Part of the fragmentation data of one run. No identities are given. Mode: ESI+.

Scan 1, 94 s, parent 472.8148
122.9240 1000, 173.5062 384,
236.9046 193, 391.0081 52,
388.6378 42, 253.3484 40,
136.5732 37, 85.8008 36

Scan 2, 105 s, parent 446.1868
104.0701 1000, 87.0436 349,
86.0596 117

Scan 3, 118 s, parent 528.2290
104.0701 1000, 87.0436 274,
86.0596 141, 425.1782 50

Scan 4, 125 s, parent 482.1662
120.0803 1000, 166.0858 521,
223.1071 53, 296.9485 49

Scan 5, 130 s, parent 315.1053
315.1051 1000, 107.0487 161,
135.0444 41, 144.0882 35,
250.1622 35

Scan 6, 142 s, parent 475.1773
133.0603 1000, 87.0548 175,
116.0336 78, 405.8065 46

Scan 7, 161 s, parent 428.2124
132.1014 1000, 86.0960 972,
173.5051 471, 393.7516 57,
106.6600 49

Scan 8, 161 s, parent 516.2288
132.1014 1000, 86.0960 669,
173.5169 199, 173.4986 79,
108.2687 45, 127.4219 41,
233.8689 41, 119.2272 37

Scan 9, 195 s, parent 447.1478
447.1468 1000, 285.0751 238,
315.1046 110, 202.9883 23,
147.8574 21

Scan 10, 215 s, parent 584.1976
120.0803 1000, 166.0858 709,
281.2991 57, 149.0598 56

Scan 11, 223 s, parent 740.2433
195.0650 1000, 153.0543 303,
122.0264 118, 542.3049 34

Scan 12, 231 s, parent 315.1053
315.1051 1000, 121.1364 54,
144.8848 47, 183.1966 45

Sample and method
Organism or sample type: Sorghum bicolor
Mass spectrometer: Orbitrap Fusion
This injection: method: HSS T3 reversed-phase LC, positive ESI, Orbitrap Fusion; strain: accession PI29; material: root
Study: Sorghum Root Metabolomics
